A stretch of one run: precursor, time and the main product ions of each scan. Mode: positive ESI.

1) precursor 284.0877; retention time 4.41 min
MZ | 55.0559 | 81.0715 | 224.2009 | 69.0712 | 150.1379 | 83.0866 | 67.0573 | 225.2117 | 93.0744 | 58.0706 | 41.0407 | 85.0631 | 107.0860 | 108.0894 | 79.0576 | 68.0570 | 84.0882 | 82.0737 | 57.0697 | 60.0882 | 97.0584 | 77.0401
RelativeIntensity | 999 | 489 | 357 | 278 | 267 | 230 | 209 | 196 | 160 | 157 | 156 | 141 | 122 | 108 | 106 | 100 | 84 | 82 | 81 | 77 | 72 | 63

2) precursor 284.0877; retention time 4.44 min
MZ | 224.2001 | 68.0625 | 95.0844 | 69.0680 | 41.0384 | 55.0564 | 81.0725 | 60.0823 | 97.0991 | 225.2057 | 67.0541 | 56.0600 | 93.0722 | 70.0723 | 71.0742 | 96.0807 | 43.0583 | 121.1021 | 97.0673 | 108.0927 | 85.0667 | 58.0682
RelativeIntensity | 999 | 927 | 825 | 730 | 714 | 679 | 648 | 550 | 513 | 466 | 449 | 441 | 429 | 368 | 368 | 352 | 304 | 299 | 268 | 262 | 243 | 206

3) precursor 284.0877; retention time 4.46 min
MZ | 55.0572 | 67.0561 | 58.0660 | 53.0448 | 81.0729 | 225.2015 | 82.0765 | 44.0515 | 107.0833 | 69.0743 | 96.0831 | 93.0771 | 196.1674 | 92.0602 | 79.0555 | 108.0900 | 224.1991 | 83.0857 | 53.0790 | 81.9919 | 164.0546 | 171.2040
RelativeIntensity | 999 | 959 | 443 | 432 | 366 | 334 | 274 | 271 | 255 | 241 | 240 | 185 | 181 | 147 | 123 | 116 | 115 | 56 | 54 | 52 | 38 | 38

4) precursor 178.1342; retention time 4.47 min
MZ | 44.0516 | 178.1368 | 67.0562 | 108.0831 | 176.1175 | 135.0916 | 121.0772 | 56.0529 | 42.0351 | 70.0678 | 93.0623 | 91.0545 | 123.0910 | 68.0511 | 94.0673 | 137.1061 | 106.0628 | 149.1114 | 80.0527 | 122.0831 | 109.0783 | 81.0680
RelativeIntensity | 999 | 958 | 547 | 503 | 418 | 364 | 346 | 297 | 271 | 264 | 264 | 231 | 210 | 194 | 190 | 178 | 169 | 168 | 168 | 159 | 148 | 138

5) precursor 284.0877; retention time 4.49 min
MZ | 67.0564 | 41.0398 | 225.1987 | 114.0918 | 83.0893 | 79.0562 | 58.0685 | 85.0625 | 55.0537 | 45.0627 | 56.0558 | 43.0569 | 82.0743 | 81.0717 | 79.0841 | 96.0871 | 80.0658 | 91.0569 | 56.0780 | 149.1469 | 114.1400 | 59.0697
RelativeIntensity | 999 | 856 | 599 | 591 | 467 | 464 | 426 | 409 | 386 | 368 | 329 | 320 | 239 | 205 | 167 | 156 | 143 | 121 | 92 | 82 | 77 | 64

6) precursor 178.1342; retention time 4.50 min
MZ | 44.0513 | 178.1371 | 108.0818 | 56.0512 | 135.0929 | 121.0777 | 67.0556 | 109.0770 | 176.1193 | 133.0790 | 123.0930 | 42.0363 | 93.0595 | 70.0662 | 80.0512 | 91.0550 | 137.1074 | 161.1098 | 120.0820 | 149.1051 | 41.0414 | 94.0670
RelativeIntensity | 999 | 746 | 463 | 411 | 367 | 301 | 270 | 240 | 238 | 218 | 183 | 182 | 178 | 162 | 160 | 150 | 147 | 128 | 127 | 126 | 121 | 117

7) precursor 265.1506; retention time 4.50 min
MZ | 112.1128 | 195.1964 | 96.0832 | 196.9594
RelativeIntensity | 999 | 954 | 261 | 239

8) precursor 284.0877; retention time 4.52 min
MZ | 60.0819 | 41.0403 | 94.0739 | 69.0705 | 59.0736 | 81.0671 | 79.0629 | 144.1020 | 94.1013 | 119.0812 | 91.0565 | 93.0752 | 67.0498 | 68.0641 | 95.0842 | 229.9249 | 91.1059 | 93.1268
RelativeIntensity | 999 | 946 | 827 | 536 | 420 | 414 | 360 | 282 | 272 | 266 | 263 | 243 | 118 | 114 | 98 | 60 | 60 | 58

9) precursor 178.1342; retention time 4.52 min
MZ | 44.0514 | 178.1359 | 108.0822 | 135.0930 | 67.0545 | 80.0518 | 121.0773 | 56.0511 | 133.0779 | 94.0677 | 109.0785 | 42.0357 | 176.1205 | 70.0666 | 91.0549 | 123.0934 | 71.0639 | 134.0856 | 81.0707 | 161.1079 | 106.0654 | 149.1091
RelativeIntensity | 999 | 731 | 519 | 404 | 321 | 294 | 244 | 238 | 233 | 178 | 155 | 155 | 152 | 138 | 135 | 118 | 107 | 105 | 103 | 97 | 95 | 93

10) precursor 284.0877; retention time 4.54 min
MZ | 55.0549 | 107.0872 | 83.0847 | 99.0795 | 82.0724 | 126.1236 | 150.1212 | 93.0738 | 149.1308 | 56.0615 | 97.9672 | 99.1072 | 250.9011 | 225.1964
RelativeIntensity | 999 | 617 | 551 | 446 | 401 | 369 | 251 | 232 | 204 | 197 | 158 | 130 | 96 | 71

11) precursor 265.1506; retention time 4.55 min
MZ | 84.0809 | 113.1123 | 43.0181 | 165.1512 | 96.0919 | 85.0871 | 110.0912 | 97.0876
RelativeIntensity | 999 | 840 | 751 | 698 | 185 | 121 | 112 | 110

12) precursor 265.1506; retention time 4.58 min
MZ | 114.0907 | 55.0579 | 95.0831 | 85.0844
RelativeIntensity | 999 | 975 | 508 | 209

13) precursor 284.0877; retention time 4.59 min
MZ | 79.0527 | 96.0779 | 81.0724 | 69.0763 | 43.0168 | 43.0561 | 58.0646 | 58.0849 | 60.0789
RelativeIntensity | 999 | 760 | 372 | 326 | 284 | 251 | 226 | 83 | 74

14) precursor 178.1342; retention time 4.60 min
MZ | 44.0514 | 178.1364 | 135.0924 | 108.0805 | 67.0548 | 121.0786 | 70.0671 | 56.0513 | 176.1208 | 137.1079 | 80.0517 | 133.0793 | 109.0787 | 79.0563 | 93.0600 | 41.0402 | 92.0517 | 123.0915 | 91.0560 | 161.1081 | 97.0766 | 120.0823
RelativeIntensity | 999 | 699 | 586 | 497 | 392 | 285 | 282 | 281 | 276 | 218 | 210 | 204 | 186 | 173 | 163 | 153 | 145 | 142 | 141 | 141 | 140 | 137

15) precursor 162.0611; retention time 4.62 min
MZ | 43.0209 | 45.0575 | 58.0704 | 60.0821 | 43.0636 | 45.0748
RelativeIntensity | 999 | 156 | 112 | 67 | 56 | 40

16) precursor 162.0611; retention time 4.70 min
MZ | 59.0749 | 43.0201 | 58.0655 | 85.0261 | 60.0846 | 43.0643
RelativeIntensity | 999 | 781 | 612 | 352 | 201 | 74

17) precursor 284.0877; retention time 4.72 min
MZ | 206.1902 | 82.0720 | 164.1440 | 57.0729 | 79.0541 | 220.2053 | 178.1577 | 93.0753 | 55.0516 | 82.1167 | 68.0565 | 114.0924 | 79.0900 | 84.0834 | 83.0999
RelativeIntensity | 999 | 443 | 436 | 420 | 291 | 277 | 265 | 230 | 213 | 87 | 82 | 81 | 72 | 58 | 35

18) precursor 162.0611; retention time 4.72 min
MZ | 58.0678 | 43.0191 | 44.0495 | 42.0339 | 43.0526 | 44.0704 | 42.0580
RelativeIntensity | 999 | 581 | 372 | 280 | 105 | 92 | 79

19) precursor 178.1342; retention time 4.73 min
MZ | 44.0516 | 178.1362 | 67.0559 | 108.0826 | 135.0942 | 70.0668 | 80.0506 | 133.0801 | 121.0783 | 56.0512 | 134.0944 | 123.0934 | 54.0358 | 95.0622 | 79.0554 | 106.0679 | 176.1189 | 42.0367 | 93.0566 | 65.0384 | 41.0419 | 162.0969
RelativeIntensity | 999 | 814 | 783 | 651 | 498 | 360 | 351 | 311 | 284 | 281 | 242 | 240 | 225 | 216 | 184 | 157 | 152 | 141 | 137 | 136 | 114 | 113

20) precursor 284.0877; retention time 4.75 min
MZ | 206.1932 | 69.0757 | 67.0555 | 55.0570 | 220.1986 | 79.0563 | 190.1635 | 46.0625 | 124.1100 | 114.0924 | 179.1607 | 166.1602 | 227.1730 | 190.8665 | 94.0720 | 136.1061 | 204.1812 | 158.8054 | 221.8769 | 218.8274 | 94.1012
RelativeIntensity | 999 | 676 | 482 | 468 | 362 | 339 | 336 | 334 | 304 | 226 | 208 | 205 | 148 | 147 | 122 | 97 | 78 | 58 | 57 | 55 | 51

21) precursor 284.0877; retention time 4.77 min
MZ | 206.1930 | 84.0856 | 204.1808 | 60.0863 | 93.0694 | 121.1027 | 96.0792 | 220.2091 | 209.0686 | 179.1674 | 204.2540 | 96.0969 | 149.1354 | 135.1087 | 93.0972 | 121.1332 | 110.1018
RelativeIntensity | 999 | 141 | 107 | 78 | 55 | 49 | 42 | 36 | 32 | 27 | 25 | 21 | 21 | 16 | 15 | 15 | 13

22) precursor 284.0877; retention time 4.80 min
MZ | 206.1879 | 220.2046 | 57.0715 | 44.0504 | 60.0798 | 114.0863 | 115.0961 | 164.1445 | 124.1163 | 81.0692 | 110.0966 | 105.0634 | 208.0960 | 150.1271 | 81.0986 | 96.0776 | 266.1925 | 204.8890 | 110.1310 | 178.1514
RelativeIntensity | 999 | 411 | 137 | 136 | 116 | 111 | 96 | 96 | 95 | 55 | 54 | 47 | 40 | 31 | 30 | 29 | 16 | 15 | 12 | 12

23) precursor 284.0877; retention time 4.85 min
MZ | 206.1923 | 164.1420 | 220.2087 | 57.0678 | 190.1586 | 178.1533 | 147.1211 | 188.0604 | 81.0761 | 55.0564 | 45.0568 | 166.1550 | 58.0639 | 150.1287 | 85.0650 | 192.1766 | 110.0952 | 95.0782 | 108.0800 | 178.8947 | 124.1059 | 244.1016
RelativeIntensity | 999 | 281 | 199 | 112 | 105 | 82 | 67 | 59 | 59 | 44 | 42 | 40 | 39 | 39 | 38 | 36 | 23 | 21 | 20 | 20 | 19 | 17

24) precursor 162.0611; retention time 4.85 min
MZ | 146.0990 | 58.0689 | 59.0755 | 43.0191 | 131.0694 | 146.1786 | 60.0843 | 144.0749
RelativeIntensity | 999 | 873 | 254 | 202 | 172 | 144 | 138 | 40

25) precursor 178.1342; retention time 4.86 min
MZ | 178.1380 | 44.0504 | 135.0916 | 121.0759 | 133.0751 | 108.0826 | 176.1242 | 109.0759 | 80.0502 | 67.0545 | 123.0920 | 159.0901 | 120.0803 | 136.1003 | 91.0594 | 77.0368 | 58.0709 | 56.0506 | 107.0708 | 122.0885 | 70.0660 | 137.1096
RelativeIntensity | 999 | 979 | 767 | 580 | 579 | 501 | 497 | 456 | 442 | 332 | 296 | 270 | 262 | 239 | 226 | 223 | 222 | 194 | 173 | 165 | 161 | 146

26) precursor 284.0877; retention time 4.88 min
MZ | 206.1892 | 220.2106 | 57.0738 | 60.0809 | 164.1417 | 150.1276 | 178.1610 | 113.1088 | 110.0993 | 204.1786 | 136.1121 | 122.0984 | 94.0632 | 207.1936 | 80.0496 | 123.1069 | 190.1520 | 151.0702 | 137.1155 | 206.7908 | 206.9559
RelativeIntensity | 999 | 366 | 104 | 101 | 90 | 88 | 80 | 50 | 48 | 37 | 36 | 31 | 30 | 24 | 22 | 16 | 16 | 15 | 15 | 14 | 11

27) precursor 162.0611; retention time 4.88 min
MZ | 146.0966 | 43.0193 | 58.0675 | 131.0761 | 45.0624 | 147.1033 | 57.0368 | 130.0688 | 147.1600
RelativeIntensity | 999 | 560 | 546 | 350 | 325 | 233 | 64 | 51 | 21

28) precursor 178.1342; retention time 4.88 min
MZ | 178.1378 | 108.0811 | 44.0509 | 70.0679 | 56.0518 | 121.0757 | 67.0574 | 91.0541 | 134.0985 | 77.0396 | 68.0471 | 106.0630 | 159.0939 | 118.0743 | 120.0725 | 135.0912 | 80.0482 | 65.0370 | 41.0385 | 81.0732 | 123.0877 | 150.1198
RelativeIntensity | 999 | 780 | 691 | 641 | 637 | 558 | 361 | 337 | 325 | 293 | 293 | 285 | 279 | 275 | 225 | 217 | 187 | 186 | 177 | 131 | 124 | 123

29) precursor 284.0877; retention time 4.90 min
MZ | 206.1917 | 220.2088 | 150.1288 | 164.1436 | 60.0826 | 77.0394 | 96.0831 | 178.1651 | 131.9983 | 71.0873 | 43.0595 | 81.0709 | 107.0885 | 225.2034 | 165.1536 | 207.8475 | 114.0952 | 112.1123 | 93.0665 | 208.1745 | 82.0650 | 207.9047
RelativeIntensity | 999 | 175 | 120 | 106 | 83 | 56 | 50 | 47 | 37 | 37 | 35 | 31 | 30 | 29 | 20 | 16 | 15 | 15 | 15 | 15 | 14 | 13

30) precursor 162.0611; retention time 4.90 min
MZ | 43.0199 | 131.0721 | 146.0955 | 58.0665 | 44.0522 | 145.0864 | 60.0787 | 130.0632 | 103.0522 | 132.0761 | 158.1021 | 146.1635 | 145.1582 | 150.0065 | 147.0554 | 144.9727 | 158.1313
RelativeIntensity | 999 | 899 | 810 | 686 | 300 | 292 | 229 | 125 | 119 | 94 | 72 | 49 | 46 | 38 | 34 | 23 | 23

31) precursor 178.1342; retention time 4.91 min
MZ | 108.0813 | 178.1364 | 44.0518 | 133.0752 | 135.0871 | 94.0640 | 67.0568 | 95.0637 | 80.0514 | 79.0554 | 121.0737 | 82.0517 | 124.1059 | 161.1091 | 149.1026 | 70.0638 | 147.0838 | 97.0799 | 69.0456 | 51.0242 | 159.0864 | 122.0867
RelativeIntensity | 999 | 841 | 541 | 364 | 299 | 278 | 249 | 220 | 209 | 198 | 163 | 143 | 143 | 140 | 135 | 132 | 131 | 129 | 122 | 122 | 121 | 103

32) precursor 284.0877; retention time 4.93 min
MZ | 206.1908 | 220.2079 | 164.1445 | 190.1585 | 122.0982 | 57.0721 | 137.1253 | 179.1569 | 60.0814 | 98.1017 | 108.0796 | 96.0840 | 178.1683 | 123.1005 | 136.1132 | 134.0924 | 152.1378 | 150.1314 | 221.1615 | 151.1417 | 85.0663 | 110.0957
RelativeIntensity | 999 | 200 | 129 | 121 | 117 | 79 | 75 | 66 | 56 | 54 | 51 | 41 | 35 | 32 | 32 | 31 | 23 | 23 | 20 | 19 | 18 | 17

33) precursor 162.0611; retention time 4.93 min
MZ | 146.1016 | 131.0737 | 43.0188 | 92.0619 | 58.0640 | 78.0454 | 105.0667 | 146.1918 | 85.0260 | 60.0836 | 147.9323 | 102.0346 | 107.0778 | 45.0550 | 102.0860 | 145.0900 | 130.0630 | 59.0708
RelativeIntensity | 999 | 377 | 190 | 116 | 97 | 82 | 69 | 64 | 62 | 50 | 38 | 38 | 28 | 27 | 23 | 18 | 18 | 10

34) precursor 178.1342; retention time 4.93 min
MZ | 137.1044 | 108.0801 | 44.0507 | 178.1367 | 70.0693 | 81.0658 | 56.0498 | 94.0633 | 122.0838 | 147.0902 | 135.0882 | 123.0941 | 106.0706 | 58.0669 | 41.0390 | 176.1164 | 51.0259 | 65.0384 | 79.0595 | 42.0350 | 161.1096 | 82.0657
RelativeIntensity | 999 | 729 | 708 | 580 | 532 | 503 | 436 | 430 | 378 | 302 | 271 | 248 | 244 | 233 | 213 | 208 | 205 | 204 | 186 | 167 | 163 | 146

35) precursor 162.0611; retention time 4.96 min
MZ | 146.0998 | 131.0742 | 58.0672 | 45.0572 | 147.1047 | 130.0630 | 41.0414 | 43.0244 | 60.0819 | 145.0880 | 144.0754 | 116.0545 | 57.0328 | 44.0520 | 146.1845 | 144.1163 | 131.9159 | 58.9323 | 131.8629
RelativeIntensity | 999 | 993 | 356 | 295 | 201 | 184 | 175 | 168 | 60 | 58 | 52 | 42 | 38 | 35 | 34 | 23 | 21 | 19 | 18

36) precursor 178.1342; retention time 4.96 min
MZ | 56.0524 | 44.0502 | 134.0896 | 121.0775 | 123.0919 | 66.0486 | 161.1003 | 137.1042 | 91.0567 | 108.0786 | 109.0796 | 70.0692 | 117.0722 | 67.0571 | 176.1192 | 144.0809 | 92.0465 | 65.0386 | 106.0655 | 136.9022 | 148.0815 | 83.0621
RelativeIntensity | 999 | 878 | 872 | 758 | 641 | 532 | 528 | 461 | 422 | 400 | 377 | 373 | 370 | 360 | 259 | 239 | 227 | 214 | 208 | 204 | 191 | 185

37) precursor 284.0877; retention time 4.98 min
MZ | 206.1926 | 220.2066 | 164.1438 | 60.0820 | 150.1338 | 137.1254 | 178.1609 | 69.0677 | 95.0857 | 70.0662 | 122.0939 | 192.1691 | 190.1587 | 108.0872 | 57.0776 | 115.0909 | 166.1593 | 94.0618 | 149.1371 | 93.0599
RelativeIntensity | 999 | 294 | 162 | 77 | 66 | 50 | 40 | 26 | 26 | 23 | 21 | 20 | 19 | 15 | 15 | 14 | 13 | 13 | 12 | 12

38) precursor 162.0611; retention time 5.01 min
MZ | 146.0974 | 131.0730 | 43.0182 | 130.0665 | 60.0794 | 58.0651 | 85.0305 | 144.0844 | 145.0898 | 102.0982 | 131.1765 | 116.0511 | 57.0310
RelativeIntensity | 999 | 568 | 149 | 138 | 118 | 73 | 66 | 53 | 44 | 41 | 17 | 15 | 14

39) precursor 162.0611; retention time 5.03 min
MZ | 146.0972 | 131.0727 | 60.0826 | 58.0677 | 73.0283 | 147.1043 | 130.0728 | 45.0560 | 145.0854 | 59.0747 | 84.9634 | 57.0336 | 90.0430 | 131.9093
RelativeIntensity | 999 | 364 | 177 | 123 | 86 | 63 | 63 | 52 | 49 | 39 | 27 | 22 | 17 | 12

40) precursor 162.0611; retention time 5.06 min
MZ | 146.0977 | 131.0724 | 60.0819 | 130.0653 | 43.0181 | 57.0367 | 59.0724 | 79.0542 | 58.0653 | 120.0834 | 85.0317 | 145.0873 | 129.0669 | 41.0390 | 93.0594 | 146.9066 | 144.0744 | 145.8394
RelativeIntensity | 999 | 376 | 148 | 127 | 124 | 98 | 85 | 75 | 60 | 35 | 35 | 31 | 22 | 19 | 17 | 16 | 12 | 10

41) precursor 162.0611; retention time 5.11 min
MZ | 146.0961 | 131.0730 | 43.0199 | 147.1034 | 105.0686 | 58.0689 | 130.0713 | 147.1693 | 59.0762 | 115.0543 | 44.0495 | 131.1483 | 45.0626 | 134.1014
RelativeIntensity | 999 | 376 | 330 | 136 | 90 | 86 | 62 | 61 | 60 | 54 | 25 | 20 | 19 | 10

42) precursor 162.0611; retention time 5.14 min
MZ | 146.0979 | 131.0737 | 58.0667 | 43.0191 | 144.0806 | 57.0345 | 147.0701 | 77.0401 | 130.0605 | 148.1642 | 43.0600 | 45.0617 | 144.1422
RelativeIntensity | 999 | 380 | 320 | 252 | 122 | 107 | 99 | 40 | 19 | 15 | 15 | 11 | 10

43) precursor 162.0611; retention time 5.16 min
MZ | 146.0975 | 131.0761 | 58.0656 | 43.0185 | 59.0784 | 45.0594 | 41.0402 | 44.0496 | 105.0736 | 116.0508 | 60.0824 | 146.8627 | 105.1057 | 147.1101 | 85.0284 | 80.0635 | 131.9319 | 43.0662 | 80.0966
RelativeIntensity | 999 | 577 | 560 | 285 | 176 | 171 | 151 | 137 | 81 | 54 | 47 | 38 | 29 | 28 | 28 | 16 | 15 | 13 | 12

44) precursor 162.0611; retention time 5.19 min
MZ | 146.0989 | 131.0751 | 58.0677 | 45.0614 | 43.0198 | 44.0499 | 91.0584 | 52.0293 | 102.0910 | 130.0655 | 145.0992 | 81.0586 | 60.0816 | 121.0963 | 116.0460 | 43.0639 | 69.0958 | 81.0991
RelativeIntensity | 999 | 719 | 499 | 466 | 462 | 402 | 227 | 218 | 181 | 161 | 140 | 135 | 124 | 79 | 67 | 25 | 19 | 19

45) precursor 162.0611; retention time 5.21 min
MZ | 58.0670 | 146.0960 | 45.0585 | 43.0214 | 59.0775 | 131.0777 | 59.0492 | 93.0591 | 130.0653 | 44.0486 | 90.0566 | 131.1385
RelativeIntensity | 999 | 554 | 381 | 380 | 300 | 216 | 191 | 179 | 107 | 91 | 57 | 26

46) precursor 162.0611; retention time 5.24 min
MZ | 43.0204 | 58.0671 | 131.0744 | 146.0955 | 44.0499 | 57.0345 | 59.0752 | 118.0636
RelativeIntensity | 999 | 472 | 382 | 348 | 150 | 77 | 38 | 13

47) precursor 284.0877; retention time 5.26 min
MZ | 206.1928 | 178.1555 | 60.0825 | 114.0932 | 220.1990 | 150.1237 | 58.0638 | 113.1095 | 79.0539 | 105.0764 | 109.0830 | 98.0967 | 207.0033 | 189.1590 | 57.0705 | 108.0775 | 273.9161 | 55.0553 | 180.0745 | 190.1577 | 255.2302 | 137.1133
RelativeIntensity | 999 | 217 | 189 | 145 | 132 | 84 | 78 | 65 | 53 | 52 | 40 | 40 | 38 | 36 | 33 | 31 | 26 | 23 | 22 | 18 | 12 | 10

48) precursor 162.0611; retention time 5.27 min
MZ | 43.0187 | 58.0666 | 60.0836 | 45.0581 | 131.0761 | 59.0733 | 146.0969 | 57.0350 | 146.1331 | 79.0388 | 102.0879 | 85.0304 | 95.0616 | 130.0649 | 98.0541 | 145.8547 | 131.1618 | 130.0945
RelativeIntensity | 999 | 601 | 581 | 563 | 401 | 348 | 345 | 170 | 114 | 96 | 70 | 54 | 42 | 34 | 30 | 28 | 26 | 17

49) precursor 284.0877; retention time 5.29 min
MZ | 206.1908 | 220.2092 | 44.0519 | 97.0905 | 114.0906 | 125.1197 | 164.1510 | 58.0620 | 85.0650 | 122.0990 | 46.0320 | 69.0708 | 204.1780 | 150.1319 | 81.0684 | 221.2065 | 96.0841 | 269.0970 | 86.0945 | 60.0798 | 206.9786 | 178.1512
RelativeIntensity | 999 | 245 | 150 | 81 | 79 | 64 | 64 | 58 | 57 | 54 | 53 | 47 | 43 | 38 | 33 | 31 | 28 | 26 | 22 | 20 | 20 | 18

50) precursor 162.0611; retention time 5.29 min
MZ | 58.0651 | 43.0189 | 59.0765 | 131.0736 | 57.0373 | 85.0310 | 44.0535 | 145.0880 | 146.0984 | 130.0710 | 60.0837 | 57.0728 | 131.1307
RelativeIntensity | 999 | 926 | 381 | 333 | 315 | 199 | 156 | 154 | 150 | 146 | 95 | 43 | 27

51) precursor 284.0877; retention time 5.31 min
MZ | 206.1911 | 114.0914 | 71.0863 | 79.0540 | 164.1404 | 43.0573 | 123.1003 | 60.0820 | 113.1026 | 220.2029 | 109.0970 | 207.1869 | 137.1148 | 150.1336 | 205.9563 | 123.1294 | 209.0630 | 138.1299 | 95.8928 | 206.8172 | 173.0047
RelativeIntensity | 999 | 397 | 124 | 123 | 105 | 91 | 86 | 75 | 69 | 65 | 42 | 42 | 39 | 29 | 26 | 21 | 18 | 17 | 12 | 11 | 11

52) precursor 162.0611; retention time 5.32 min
MZ | 43.0195 | 58.0688 | 146.0986 | 45.0567 | 103.0430 | 59.0755 | 131.0728 | 44.0506 | 57.0361 | 60.0814 | 145.8868 | 102.0901 | 44.0652 | 61.0287 | 43.0661 | 147.9536 | 146.1786
RelativeIntensity | 999 | 713 | 316 | 220 | 207 | 182 | 178 | 152 | 127 | 126 | 51 | 49 | 48 | 37 | 31 | 27 | 18

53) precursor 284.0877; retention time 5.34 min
MZ | 206.1949 | 220.2096 | 114.0947 | 60.0844 | 79.0566 | 43.0557 | 164.1389 | 55.0552 | 207.1893 | 45.0597 | 206.0652 | 133.1042 | 57.0699 | 84.0833 | 208.9792 | 96.0757 | 109.0931 | 133.1614 | 109.1216
RelativeIntensity | 999 | 473 | 183 | 165 | 133 | 94 | 93 | 75 | 68 | 64 | 61 | 54 | 46 | 37 | 34 | 30 | 24 | 16 | 13

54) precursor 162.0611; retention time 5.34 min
MZ | 43.0206 | 58.0675 | 146.0991 | 60.0831 | 59.0724 | 44.0505 | 57.0328 | 102.0877 | 147.1059 | 57.0754 | 102.1396
RelativeIntensity | 999 | 828 | 391 | 370 | 339 | 289 | 256 | 196 | 94 | 27 | 22

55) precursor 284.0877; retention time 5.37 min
MZ | 206.1902 | 164.1436 | 100.1102 | 60.0825 | 138.1275 | 43.0565 | 44.0158 | 114.0908 | 79.0530 | 150.1243 | 83.0857 | 95.0764 | 178.1591 | 96.0887 | 220.2235 | 207.1904 | 150.1521 | 220.8208 | 68.9835
RelativeIntensity | 999 | 330 | 194 | 186 | 172 | 159 | 158 | 135 | 132 | 68 | 47 | 38 | 37 | 37 | 33 | 25 | 24 | 23 | 18

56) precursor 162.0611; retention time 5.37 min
MZ | 58.0673 | 43.0196 | 131.0719 | 45.0608 | 146.0941 | 44.0536 | 61.0296 | 102.0896 | 103.0539 | 60.0840 | 131.1344 | 57.0350 | 59.9788 | 61.0694
RelativeIntensity | 999 | 614 | 358 | 315 | 296 | 156 | 155 | 81 | 80 | 67 | 19 | 15 | 15 | 13

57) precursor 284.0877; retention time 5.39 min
MZ | 206.1909 | 57.0712 | 114.0934 | 60.0826 | 44.0516 | 58.0658 | 43.0535 | 108.0811 | 166.1570 | 79.0533 | 184.1916 | 164.1315 | 77.0378 | 93.0725 | 137.1142 | 95.0769 | 150.1242 | 96.0766 | 69.0734 | 206.9076
RelativeIntensity | 999 | 260 | 249 | 207 | 138 | 122 | 111 | 110 | 108 | 105 | 102 | 95 | 82 | 65 | 58 | 35 | 31 | 24 | 23 | 19

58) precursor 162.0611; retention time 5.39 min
MZ | 58.0654 | 43.0199 | 45.0594 | 60.0817 | 146.1022 | 102.0937 | 44.0507 | 59.0761 | 57.0335 | 85.0285 | 103.0203 | 67.0582 | 59.8970 | 103.0578
RelativeIntensity | 999 | 945 | 390 | 344 | 309 | 210 | 190 | 156 | 145 | 59 | 57 | 26 | 14 | 13

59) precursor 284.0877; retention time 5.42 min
MZ | 60.0824 | 206.1964 | 43.0550 | 109.1047 | 105.0691 | 165.1513 | 114.0928 | 79.0561 | 170.0995 | 57.0765 | 150.1240 | 96.0743 | 178.1544 | 166.1564 | 69.0676 | 114.1338 | 165.1957 | 69.0941 | 178.9363 | 41.0391 | 164.1485 | 79.0950
RelativeIntensity | 999 | 688 | 663 | 526 | 516 | 502 | 386 | 333 | 309 | 285 | 252 | 226 | 207 | 201 | 191 | 92 | 87 | 82 | 77 | 73 | 69 | 63

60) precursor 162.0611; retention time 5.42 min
MZ | 43.0204 | 58.0654 | 146.0907 | 45.0580 | 59.0755 | 57.0341 | 60.0843 | 57.0562 | 102.0935 | 44.0485 | 85.0269 | 131.1756
RelativeIntensity | 999 | 937 | 197 | 175 | 164 | 149 | 148 | 133 | 116 | 72 | 20 | 16

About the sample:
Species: Colostethus imbricolus
Instrument: 6520 Quadrupole Time-of-Flight LC/MS
Sample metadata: material: skin (legs)
Title: Colostethus imbricolus - SBCN column
